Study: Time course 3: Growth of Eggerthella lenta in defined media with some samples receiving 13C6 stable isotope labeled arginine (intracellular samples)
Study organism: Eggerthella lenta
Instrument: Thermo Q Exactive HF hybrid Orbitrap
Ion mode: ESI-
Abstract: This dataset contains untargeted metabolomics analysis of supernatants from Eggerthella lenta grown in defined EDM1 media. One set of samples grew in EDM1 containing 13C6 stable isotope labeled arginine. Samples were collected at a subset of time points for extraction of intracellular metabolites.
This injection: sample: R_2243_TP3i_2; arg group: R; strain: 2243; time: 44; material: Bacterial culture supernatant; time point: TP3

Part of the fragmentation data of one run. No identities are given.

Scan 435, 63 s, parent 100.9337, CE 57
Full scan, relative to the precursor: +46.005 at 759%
s (> 25 %):
99.926
m (5–25 %):
100.926 100.946 100.960

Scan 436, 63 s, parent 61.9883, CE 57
s (> 25 %):
61.988

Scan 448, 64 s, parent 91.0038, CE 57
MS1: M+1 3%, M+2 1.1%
s (> 25 %):
67.333 77.500

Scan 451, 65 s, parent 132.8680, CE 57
s (> 25 %):
132.868
w (≤ 5 %):
56.017 65.939

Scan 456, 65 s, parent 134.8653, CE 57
s (> 25 %):
134.865
w (≤ 5 %):
93.035 99.926 108.022 108.845 133.074

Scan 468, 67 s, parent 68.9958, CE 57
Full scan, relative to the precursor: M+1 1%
s (> 25 %):
68.996

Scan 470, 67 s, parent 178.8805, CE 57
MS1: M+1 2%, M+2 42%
s (> 25 %):
57.976 114.936 178.880

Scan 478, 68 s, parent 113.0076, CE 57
s (> 25 %):
68.996

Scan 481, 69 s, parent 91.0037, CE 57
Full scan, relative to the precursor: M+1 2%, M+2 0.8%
s (> 25 %):
55.978 60.673 83.590 88.492

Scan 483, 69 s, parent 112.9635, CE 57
s (> 25 %):
68.996

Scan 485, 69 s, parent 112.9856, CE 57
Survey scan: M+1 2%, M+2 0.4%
s (> 25 %):
68.996
w (≤ 5 %):
112.985

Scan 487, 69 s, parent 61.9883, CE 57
s (> 25 %):
61.988

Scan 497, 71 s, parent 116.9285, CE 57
s (> 25 %):
73.030 99.926 116.929
w (≤ 5 %):
68.000 99.009 100.926

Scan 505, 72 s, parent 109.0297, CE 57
s (> 25 %):
109.030
w (≤ 5 %):
88.895

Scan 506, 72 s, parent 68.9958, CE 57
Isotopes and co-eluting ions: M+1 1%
s (> 25 %):
68.996

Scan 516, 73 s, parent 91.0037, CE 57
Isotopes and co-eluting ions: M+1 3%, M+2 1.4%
s (> 25 %):
57.165 61.185 69.268 71.832

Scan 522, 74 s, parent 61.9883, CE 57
s (> 25 %):
61.988

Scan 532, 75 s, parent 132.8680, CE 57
s (> 25 %):
132.868
w (≤ 5 %):
132.839

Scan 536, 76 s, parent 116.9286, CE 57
s (> 25 %):
99.926 116.929
m (5–25 %):
73.030
w (≤ 5 %):
99.009 99.905 100.926

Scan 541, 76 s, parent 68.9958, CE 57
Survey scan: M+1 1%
s (> 25 %):
68.996

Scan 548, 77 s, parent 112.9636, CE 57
s (> 25 %):
68.996

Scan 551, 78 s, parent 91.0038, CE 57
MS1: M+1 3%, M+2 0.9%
s (> 25 %):
55.322 80.529 87.401

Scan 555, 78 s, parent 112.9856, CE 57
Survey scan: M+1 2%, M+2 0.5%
s (> 25 %):
68.996
w (≤ 5 %):
112.986

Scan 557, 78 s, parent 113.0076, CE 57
s (> 25 %):
68.996

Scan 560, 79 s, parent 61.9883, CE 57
s (> 25 %):
61.988

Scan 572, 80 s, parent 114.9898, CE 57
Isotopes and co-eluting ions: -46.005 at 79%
s (> 25 %):
68.996
m (5–25 %):
97.931 98.025
w (≤ 5 %):
69.999 72.045 99.926 114.990

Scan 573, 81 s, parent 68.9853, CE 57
s (> 25 %):
68.996

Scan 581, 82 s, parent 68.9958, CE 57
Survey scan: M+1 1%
s (> 25 %):
68.996
w (≤ 5 %):
54.042

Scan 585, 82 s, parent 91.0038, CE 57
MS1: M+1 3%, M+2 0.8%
s (> 25 %):
83.983 89.243

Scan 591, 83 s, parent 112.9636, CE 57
s (> 25 %):
68.996

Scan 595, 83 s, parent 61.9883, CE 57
s (> 25 %):
61.988

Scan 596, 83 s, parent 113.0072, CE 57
s (> 25 %):
68.996

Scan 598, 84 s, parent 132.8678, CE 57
s (> 25 %):
132.868
w (≤ 5 %):
65.120 83.693 94.717 94.806 96.155 104.981

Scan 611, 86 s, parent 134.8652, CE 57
s (> 25 %):
134.865
w (≤ 5 %):
85.871 104.087 104.907 109.052

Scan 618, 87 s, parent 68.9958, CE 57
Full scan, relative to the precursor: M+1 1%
s (> 25 %):
68.996

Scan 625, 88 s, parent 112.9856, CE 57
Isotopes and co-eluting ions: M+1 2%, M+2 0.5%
s (> 25 %):
68.996
w (≤ 5 %):
112.986

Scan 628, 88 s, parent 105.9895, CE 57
s (> 25 %):
59.996
m (5–25 %):
105.989
w (≤ 5 %):
68.203 72.397 94.511

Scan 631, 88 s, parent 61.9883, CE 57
s (> 25 %):
61.988

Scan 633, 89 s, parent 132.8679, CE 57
s (> 25 %):
132.868
w (≤ 5 %):
121.081

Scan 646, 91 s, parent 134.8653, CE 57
s (> 25 %):
134.865
w (≤ 5 %):
55.968 88.932

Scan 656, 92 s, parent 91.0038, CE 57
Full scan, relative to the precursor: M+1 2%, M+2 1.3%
s (> 25 %):
86.227

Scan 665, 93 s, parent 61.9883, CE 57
s (> 25 %):
61.988

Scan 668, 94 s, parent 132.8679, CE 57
s (> 25 %):
132.868
w (≤ 5 %):
56.900

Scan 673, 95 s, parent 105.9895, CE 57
s (> 25 %):
59.996
m (5–25 %):
105.989
w (≤ 5 %):
53.968 61.988

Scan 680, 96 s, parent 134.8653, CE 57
s (> 25 %):
134.865
w (≤ 5 %):
64.915 65.086 85.905 86.120

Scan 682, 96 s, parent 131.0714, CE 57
s (> 25 %):
85.066 131.072
m (5–25 %):
84.098

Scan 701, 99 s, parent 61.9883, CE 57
s (> 25 %):
61.988

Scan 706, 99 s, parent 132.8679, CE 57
s (> 25 %):
132.868
w (≤ 5 %):
132.834 132.844 132.898 133.176

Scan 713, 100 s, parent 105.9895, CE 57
s (> 25 %):
59.996
m (5–25 %):
105.989
w (≤ 5 %):
54.067 61.988 63.012

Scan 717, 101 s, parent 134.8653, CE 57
s (> 25 %):
134.865
w (≤ 5 %):
73.105 83.120 114.983

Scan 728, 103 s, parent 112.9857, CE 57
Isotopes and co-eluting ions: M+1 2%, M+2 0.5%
s (> 25 %):
68.996
w (≤ 5 %):
112.986

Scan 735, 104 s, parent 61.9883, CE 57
s (> 25 %):
61.988

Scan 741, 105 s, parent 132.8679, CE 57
s (> 25 %):
132.868
w (≤ 5 %):
55.890 99.106 112.977

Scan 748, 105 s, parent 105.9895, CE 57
s (> 25 %):
59.996
m (5–25 %):
105.989
w (≤ 5 %):
52.397 62.781

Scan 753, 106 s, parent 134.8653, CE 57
s (> 25 %):
134.865
w (≤ 5 %):
50.390

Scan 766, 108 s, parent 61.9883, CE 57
s (> 25 %):
61.988

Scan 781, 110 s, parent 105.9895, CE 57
s (> 25 %):
59.996
m (5–25 %):
105.990
w (≤ 5 %):
80.791 84.630 93.578

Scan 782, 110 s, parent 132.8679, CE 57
s (> 25 %):
132.868
w (≤ 5 %):
70.879

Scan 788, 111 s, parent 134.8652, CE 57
s (> 25 %):
134.865
w (≤ 5 %):
59.087 65.967

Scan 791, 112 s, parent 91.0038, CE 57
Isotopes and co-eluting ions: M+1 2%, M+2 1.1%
s (> 25 %):
51.125 51.268 57.268 73.394

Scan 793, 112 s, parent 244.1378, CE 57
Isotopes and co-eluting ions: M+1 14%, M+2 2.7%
s (> 25 %):
61.988
m (5–25 %):
103.920 197.906
w (≤ 5 %):
105.925 151.913 169.106 215.921

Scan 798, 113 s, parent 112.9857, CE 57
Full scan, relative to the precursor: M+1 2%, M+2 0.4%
s (> 25 %):
68.996
w (≤ 5 %):
112.986

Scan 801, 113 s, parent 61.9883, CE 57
s (> 25 %):
61.988

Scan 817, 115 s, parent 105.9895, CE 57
s (> 25 %):
59.996
m (5–25 %):
105.990
w (≤ 5 %):
52.780 81.528 84.122 99.433 100.958

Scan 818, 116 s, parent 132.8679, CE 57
s (> 25 %):
132.868
w (≤ 5 %):
79.940 80.039

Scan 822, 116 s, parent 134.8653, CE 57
s (> 25 %):
134.865
w (≤ 5 %):
134.048 134.839 134.897

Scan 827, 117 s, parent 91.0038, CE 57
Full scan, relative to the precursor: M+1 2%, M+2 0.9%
s (> 25 %):
52.384 54.076 69.714 86.973

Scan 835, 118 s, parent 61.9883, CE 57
s (> 25 %):
61.988

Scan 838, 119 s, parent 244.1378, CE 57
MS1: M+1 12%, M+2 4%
s (> 25 %):
61.988
m (5–25 %):
103.920 197.907 215.920 244.137
w (≤ 5 %):
63.900 130.017 151.913 171.886

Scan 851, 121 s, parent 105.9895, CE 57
s (> 25 %):
59.996
m (5–25 %):
105.989
w (≤ 5 %):
88.907 90.417

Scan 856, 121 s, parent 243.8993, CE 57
s (> 25 %):
61.988 243.899
m (5–25 %):
103.920 197.907
w (≤ 5 %):
89.926 105.919 105.926 151.914 213.917 215.920

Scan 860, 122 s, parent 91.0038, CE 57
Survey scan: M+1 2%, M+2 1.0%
s (> 25 %):
51.361 68.785 75.817

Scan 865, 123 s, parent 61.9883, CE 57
s (> 25 %):
61.988

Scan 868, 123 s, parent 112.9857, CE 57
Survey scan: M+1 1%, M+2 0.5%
s (> 25 %):
68.996
w (≤ 5 %):
112.986
